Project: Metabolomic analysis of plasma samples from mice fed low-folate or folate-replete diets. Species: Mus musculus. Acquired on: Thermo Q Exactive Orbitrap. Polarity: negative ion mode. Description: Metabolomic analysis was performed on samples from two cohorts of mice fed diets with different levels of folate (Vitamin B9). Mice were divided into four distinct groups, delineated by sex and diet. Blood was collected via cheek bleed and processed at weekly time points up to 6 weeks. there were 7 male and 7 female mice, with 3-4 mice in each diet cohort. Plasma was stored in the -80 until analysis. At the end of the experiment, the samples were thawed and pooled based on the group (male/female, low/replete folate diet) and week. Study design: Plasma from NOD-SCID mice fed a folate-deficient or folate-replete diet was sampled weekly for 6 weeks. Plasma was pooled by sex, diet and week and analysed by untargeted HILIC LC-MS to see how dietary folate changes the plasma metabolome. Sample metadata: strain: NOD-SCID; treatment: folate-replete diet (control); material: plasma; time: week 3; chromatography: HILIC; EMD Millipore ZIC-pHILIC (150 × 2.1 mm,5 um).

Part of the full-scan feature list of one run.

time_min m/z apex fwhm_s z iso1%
3.59 401.158 6.7e4 40 - -
3.59 430.127 5.6e4 14 - -
3.59 282.984 4.8e4 14 - -
3.59 237.092 4.4e4 41 - -
3.61 180.034 2.0e5 17 - -
3.61 152.047 5.7e4 22 - -
3.63 174.955 5.0e4 61 - -
3.63 411.091 4.4e4 73 - -
3.65 227.068 6.2e4 13 - -
3.65 291.091 5.5e4 67 - -
3.67 111.020 3.6e5 16 - -
3.67 168.031 3.2e4 28 - -
3.69 137.036 1.0e5 21 - -
3.69 255.089 5.5e4 25 - -
3.71 264.001 1.6e5 13 - -
3.71 151.007 5.6e4 14 - -
3.71 193.062 4.4e4 19 - -
3.71 140.978 3.3e4 84 - -
3.73 202.109 1.8e5 29 1 13
3.73 173.046 6.3e4 48 - -
3.73 201.011 4.0e4 13 - -
3.73 307.132 3.2e4 71 - -
3.77 203.998 1.5e5 12 - -
3.77 232.925 1.4e5 66 - -
3.77 474.843 4.4e4 18 - -
3.77 233.013 4.2e4 12 - -
3.77 414.877 3.5e4 14 - -
3.79 203.002 1.2e5 12 - -
3.79 147.067 9.4e4 32 - -
3.81 177.023 9.9e4 18 - -
3.81 229.120 6.1e4 30 - -
3.81 133.992 3.3e4 13 - -
3.83 191.083 1.2e5 19 - -
3.83 283.083 8.2e4 23 - -
3.83 243.135 4.0e4 41 - -
3.85 396.866 5.6e4 54 - -
3.85 292.892 4.3e4 54 - -
3.87 79.957 9.8e4 84 - -
3.87 320.896 6.1e4 66 - -
3.87 429.081 4.7e4 29 - -
3.87 155.947 3.5e4 82 - -
3.89 138.056 5.5e4 17 - -
3.89 309.102 4.1e4 49 - -
3.91 202.018 1.6e5 12 - -
3.91 241.977 5.5e4 13 - -
3.91 378.033 4.1e4 12 - -
3.91 200.003 3.5e4 12 - -
3.93 275.936 4.0e4 72 - -
3.95 302.929 3.8e4 146 - -
3.99 251.079 1.3e5 18 - -
3.99 158.061 6.0e4 15 - -
3.99 226.049 5.3e4 17 - -
3.99 613.222 5.0e4 18 - -
3.99 96.009 4.2e4 44 - -
3.99 164.036 3.9e4 13 - -
3.99 289.951 3.6e4 17 - -
3.99 164.117 3.5e4 125 - -
4.01 125.900 1.1e5 11 - -
4.01 401.047 6.1e4 17 - -
4.01 164.984 4.3e4 17 - -
4.01 212.039 4.1e4 18 - -
4.01 136.041 4.0e4 25 - -
4.01 506.956 3.5e4 12 - -
4.01 229.145 3.2e4 21 - -
4.03 132.868 2.3e5 15 - -
4.03 212.082 9.6e4 14 - -
4.03 215.010 4.6e4 12 - -
4.03 211.976 4.3e4 11 - -
4.03 493.914 4.1e4 17 - -
4.03 339.949 3.7e4 17 - -
4.05 80.965 3.0e5 142 - -
4.05 291.960 8.1e4 9 - -
4.05 252.088 6.8e4 27 - -
4.07 132.045 2.2e5 17 1 12
4.07 273.977 1.2e5 15 - -
4.07 425.013 1.1e5 8 - -
4.07 165.056 1.1e5 7 - -
4.07 486.934 8.0e4 9 - -
4.07 249.959 6.6e4 15 - -
4.07 131.038 6.4e4 14 - -
4.07 559.120 4.2e4 14 - -
4.07 636.103 3.8e4 9 - -
4.07 488.932 3.8e4 7 - -
4.07 671.174 3.7e4 9 - -
4.07 225.078 3.3e4 23 - -
4.09 423.091 2.1e5 17 1 25
4.09 462.969 1.5e5 12 1 29
4.09 507.952 1.3e5 11 1 19
4.09 123.057 1.2e5 229 - -
4.09 489.942 9.3e4 12 1 27
4.09 470.071 6.9e4 7 - -
4.09 681.990 5.6e4 8 - -
4.09 309.901 5.6e4 12 - -
4.09 242.962 3.6e4 141 - -
4.09 166.062 3.4e4 44 - -
4.11 463.946 2.9e5 19 1 23
4.11 211.922 1.4e5 17 - -
4.11 385.968 1.3e5 19 - -
4.11 483.066 8.1e4 11 - -
4.11 468.977 4.8e4 11 - -
4.11 658.085 4.8e4 12 - -
4.11 567.921 4.4e4 8 - -
4.11 116.051 4.4e4 18 - -
4.11 485.927 4.1e4 7 - -
4.11 132.057 4.0e4 164 - -
4.11 541.923 3.8e4 15 - -
4.11 227.129 3.8e4 48 - -
4.13 165.056 1.4e5 13 - -
4.13 210.995 3.7e4 15 - -
4.13 311.899 3.4e4 15 - -
4.15 115.040 3.2e5 26 - -
4.15 107.050 1.9e5 17 - -
4.15 414.028 4.5e4 11 - -
4.17 195.114 6.6e4 24 - -
4.19 172.098 3.3e4 32 - -
4.21 148.907 1.2e5 5 - -
4.21 188.093 8.0e4 26 - -
4.23 104.044 7.1e4 18 - -
4.23 201.018 4.1e4 19 - -
4.23 221.183 4.0e4 78 - -
4.25 164.987 5.6e4 10 - -
4.29 298.914 1.3e5 128 - -
4.29 178.881 1.1e5 10 - -
4.29 353.001 1.0e5 16 - -
4.29 180.879 4.5e4 8 - -
4.31 148.907 3.3e5 8 - -
4.31 112.041 2.1e5 23 - -
4.33 280.903 9.4e4 127 - -
4.33 320.896 6.5e4 97 - -
4.33 396.043 4.2e4 18 - -
4.35 276.932 1.3e5 178 - -
4.35 220.937 9.3e4 205 - -
4.37 131.072 7.8e4 31 - -
4.39 200.003 1.1e5 13 - -
4.41 158.083 4.8e4 28 - -
4.51 387.142 6.9e4 28 - -
4.51 257.078 3.3e4 35 - -
4.53 380.906 5.0e4 67 - -
4.53 167.047 3.5e4 36 - -
4.55 215.104 1.2e5 29 - -
4.55 223.076 4.9e4 47 - -
4.55 478.033 4.4e4 29 - -
4.59 293.116 8.6e4 37 1 18
4.59 185.013 6.0e4 16 - -
4.59 86.025 4.6e4 34 - -
4.61 172.041 3.3e4 24 - -
4.61 150.018 3.2e4 23 - -
4.63 348.043 2.9e5 24 - -
4.63 202.073 8.2e4 18 - -
4.63 146.083 4.4e4 29 - -
4.63 219.088 3.2e4 35 - -
4.65 371.144 5.4e4 13 - -
4.65 218.093 3.2e4 25 - -
4.67 174.078 3.5e5 25 1 7
4.67 110.976 2.7e5 13 - -
4.67 195.034 4.9e4 19 - -
4.67 275.936 3.8e4 57 - -
4.69 155.002 1.6e5 14 - -
4.69 73.030 1.2e5 31 - -
4.69 256.156 9.0e4 13 - -
4.71 392.069 1.5e5 28 - -
4.71 399.059 7.1e4 29 - -
4.71 164.058 5.3e4 14 - -
4.71 385.166 4.7e4 22 - -
4.75 322.078 9.7e4 30 - -
4.75 240.086 5.5e4 29 - -
4.75 99.009 5.1e4 23 - -
4.77 221.031 3.3e4 20 - -
4.79 400.055 2.4e5 29 1 19
4.79 437.215 3.2e4 23 - -
4.81 110.036 4.1e4 18 - -
4.81 334.028 3.6e4 14 - -
4.83 160.062 8.0e4 19 - -
4.83 129.020 7.1e4 44 - -
4.83 159.067 3.8e4 96 - -
4.85 174.056 1.1e5 16 - -
4.85 143.035 8.3e4 38 - -
4.85 114.020 6.4e4 24 - -
4.85 190.051 3.2e4 30 - -
4.87 147.067 1.3e5 27 - -
4.87 235.073 5.7e4 18 - -
4.89 221.006 4.8e4 33 - -
4.89 470.047 3.5e4 29 - -
4.91 336.131 4.5e4 39 - -
4.91 164.003 3.7e4 15 - -
4.94 117.056 7.3e4 39 - -
4.94 88.041 5.2e4 47 - -
4.96 164.069 1.1e5 6 - -
4.96 352.137 4.6e4 20 - -
4.98 164.066 7.7e4 21 - -
4.98 349.065 3.7e4 32 - -
4.98 281.151 3.2e4 61 - -
5.00 82.954 3.6e5 11 - -
5.00 243.063 2.9e5 17 1 11
5.00 125.900 1.3e5 59 - -
5.00 204.064 1.0e5 23 - -
5.00 164.065 7.5e4 13 - -
5.00 329.021 4.5e4 11 - -
5.00 164.063 3.5e4 18 - -
5.02 351.133 2.1e5 21 - -
5.02 418.169 1.6e5 15 - -
5.02 327.024 1.4e5 9 - -
5.02 84.951 1.2e5 11 - -
5.02 425.014 9.8e4 19 - -
5.02 166.016 7.4e4 14 - -
5.02 375.160 7.2e4 31 - -
5.02 410.088 6.4e4 13 - -
5.02 166.994 4.1e4 82 - -
5.04 408.142 3.1e5 15 1 22
5.04 167.021 1.9e5 19 - -
5.04 265.045 6.7e4 17 - -
5.04 214.092 6.1e4 21 - -
5.04 353.116 4.3e4 12 - -
5.04 279.039 3.8e4 18 - -
5.04 329.040 3.6e4 9 - -
5.04 210.114 3.4e4 65 - -
5.06 156.076 2.2e5 19 - -
5.06 168.014 2.0e5 20 - -
5.06 130.051 1.4e5 43 - -
5.06 219.172 4.6e4 72 - -
5.06 417.961 4.3e4 19 - -
5.06 385.188 3.7e4 31 - -
5.06 306.059 3.5e4 15 - -
5.06 307.025 3.3e4 20 - -
5.08 361.161 2.0e5 23 1 12
5.08 425.121 9.1e4 12 1 23
5.08 169.062 4.1e4 25 - -
5.08 165.069 3.4e4 18 - -
5.10 267.060 1.1e5 18 - -
5.10 144.067 4.3e4 29 - -
5.10 210.045 3.9e4 21 - -
5.10 168.022 3.2e4 21 - -
5.12 410.158 2.2e5 15 - -
5.12 135.045 1.5e5 20 - -
5.12 163.040 1.1e5 17 - -
5.14 348.065 3.1e5 32 - -
5.14 264.001 1.8e5 17 - -
5.14 420.185 1.1e5 15 - -
5.14 427.030 8.6e4 14 - -
5.14 84.009 7.8e4 19 - -
5.14 174.093 4.1e4 18 - -
5.14 203.033 3.9e4 19 - -
5.14 166.013 3.4e4 15 - -
5.16 355.017 1.5e5 19 - -
5.16 427.137 5.2e4 14 - -
5.16 175.025 3.9e4 20 - -
5.18 411.161 4.5e4 13 - -
5.18 371.188 4.5e4 23 - -
5.18 167.035 4.3e4 16 - -
5.20 363.002 5.4e4 17 - -
5.20 381.013 3.5e4 17 - -
5.20 206.083 3.3e4 24 - -
5.26 336.153 6.7e4 27 - -
5.28 326.125 1.5e5 29 - -
5.28 135.067 4.4e4 17 - -
5.28 116.960 3.8e4 91 - -
5.28 416.015 3.2e4 38 - -
5.30 142.051 1.3e5 23 - -
5.30 269.067 1.3e5 18 1 15
5.32 232.925 3.0e5 45 - -
5.32 205.072 4.3e4 32 - -
5.32 243.088 3.5e4 29 - -
5.34 195.014 5.1e4 16 - -
5.34 208.935 4.3e4 25 - -
5.36 117.037 1.6e5 17 - -
5.36 133.051 1.1e5 29 - -
5.36 132.997 5.9e4 14 - -
5.36 172.062 4.2e4 32 - -
5.36 116.040 4.2e4 17 - -
5.38 194.940 7.5e4 47 - -
5.38 103.999 6.5e4 94 - -
5.38 467.142 6.1e4 24 - -
5.40 220.977 7.7e4 14 - -
5.40 310.903 5.5e4 27 - -
5.40 185.046 3.3e4 51 - -
5.42 226.084 1.4e5 17 - -
5.42 173.958 1.2e5 43 1 15
5.42 292.892 7.7e4 29 - -
5.42 253.120 4.9e4 26 - -
5.42 110.025 4.9e4 60 - -
5.42 140.978 4.5e4 35 - -
5.44 233.925 5.3e4 34 - -
5.44 244.119 3.9e4 32 - -
5.44 110.036 3.2e4 18 - -
5.46 94.984 3.3e4 11 - -
5.48 263.023 2.3e5 16 - -
5.48 161.046 6.6e4 96 - -
5.50 474.843 5.1e4 18 - -
5.50 282.110 4.7e4 41 - -
5.50 156.944 4.6e4 25 - -
5.52 343.064 5.1e4 27 - -
5.52 150.023 4.2e4 22 - -
5.54 125.900 1.5e5 36 - -
5.54 358.881 8.3e4 54 - -
5.56 317.052 1.2e5 21 - -
5.56 174.955 8.7e4 40 - -
5.56 180.034 8.4e4 54 - -
5.56 411.091 8.3e4 33 - -
5.56 135.945 6.3e4 193 - -
5.56 328.046 5.8e4 16 - -
5.56 466.106 4.0e4 21 - -
5.56 284.126 3.6e4 37 - -
5.56 380.863 3.5e4 26 - -
5.56 187.867 3.5e4 42 - -
5.56 141.003 3.3e4 45 - -
5.56 74.025 3.3e4 11 - -
5.58 160.062 3.5e5 22 - -
5.58 292.141 3.0e5 26 - -
5.58 299.158 9.1e4 27 - -
5.58 419.012 7.8e4 44 - -
5.58 89.046 5.9e4 7 - -
5.58 310.130 5.5e4 37 - -
5.58 377.143 5.4e4 42 - -
5.58 248.151 4.0e4 18 - -
5.58 189.004 3.7e4 32 - -
5.58 234.922 3.6e4 25 - -
5.60 200.062 1.2e5 12 - -
5.60 265.148 1.1e5 92 - -
5.60 381.043 8.5e4 14 - -
5.60 122.968 6.7e4 119 - -
5.60 164.036 4.8e4 18 - -
5.60 229.072 3.4e4 56 - -
5.62 214.833 3.6e5 151 - -
5.62 134.865 2.5e5 55 - -
5.62 103.015 1.6e5 12 - -
5.62 207.078 1.3e5 16 - -
5.62 396.866 1.1e5 18 - -
5.62 341.176 8.6e4 25 - -
5.62 227.024 5.3e4 8 - -
5.62 276.044 3.8e4 11 - -
5.62 311.114 3.4e4 11 - -
5.64 336.899 3.9e5 27 - -
5.64 221.801 2.9e5 29 - -
5.64 189.058 2.2e5 11 - -
5.64 239.141 1.7e5 395 - -
5.64 216.831 1.6e5 54 - -
5.64 190.051 1.1e5 18 - -
5.64 330.943 9.4e4 19 - -
5.64 162.961 9.2e4 29 - -
5.64 338.896 7.4e4 8 - -
5.64 231.069 7.3e4 9 - -
5.64 130.931 5.9e4 120 - -
5.64 155.947 5.9e4 44 - -
5.64 188.061 5.9e4 8 - -
5.64 305.053 3.5e4 8 - -
5.66 212.835 3.2e5 148 - -
5.66 283.164 3.2e5 14 - -
5.66 257.925 1.1e5 197 - -
5.66 311.070 1.0e5 21 - -
5.66 172.098 1.0e5 28 - -
5.66 426.931 9.0e4 15 - -
5.66 130.127 4.6e4 11 - -
5.66 306.050 4.5e4 11 - -
5.66 213.186 3.7e4 96 - -
5.66 248.058 3.3e4 5 - -
5.68 223.799 3.7e5 47 - -
5.68 258.921 3.6e5 241 - -
5.68 272.973 3.5e5 17 - -
5.68 125.900 2.5e5 8 - -
5.68 261.079 1.8e5 14 - -
5.68 206.047 1.5e5 133 - -
5.68 335.903 1.2e5 22 - -
5.68 131.085 8.2e4 17 - -
5.68 167.054 5.4e4 11 - -
5.70 193.072 1.2e5 8 - -
5.70 290.181 1.2e5 15 - -
5.70 337.899 9.0e4 27 - -
5.70 205.868 7.3e4 61 - -
5.70 219.170 5.8e4 5 - -
5.72 444.941 1.2e5 17 - -
5.72 365.968 1.1e5 19 - -
5.72 211.009 1.1e5 17 - -
5.72 144.046 9.6e4 21 - -
5.72 258.079 8.6e4 12 - -
5.72 298.990 8.5e4 16 - -
5.72 117.056 6.9e4 21 - -
5.72 116.035 6.2e4 17 - -
5.72 134.973 5.8e4 41 - -
5.72 470.010 5.8e4 62 - -
5.74 136.101 2.0e5 16 - -
5.74 192.002 1.8e5 15 - -
5.74 71.014 1.8e5 17 - -
5.74 347.957 1.7e5 15 - -
5.74 174.041 7.5e4 15 - -
5.74 290.991 7.3e4 9 - -
5.74 237.005 6.6e4 9 - -
5.74 277.145 5.6e4 25 - -
5.76 128.997 2.8e5 275 - -
5.76 225.796 1.7e5 49 - -
5.76 168.082 1.3e5 9 - -
5.76 300.113 9.5e4 16 - -
5.76 133.032 9.1e4 19 - -
5.76 261.150 8.2e4 308 - -
5.76 312.012 5.0e4 40 - -
5.78 114.024 2.4e5 16 - -
5.78 290.983 1.3e5 16 - -
5.78 177.957 1.2e5 13 - -
5.78 259.921 1.2e5 13 - -
5.78 198.865 9.9e4 179 - -
5.78 262.990 9.1e4 17 - -
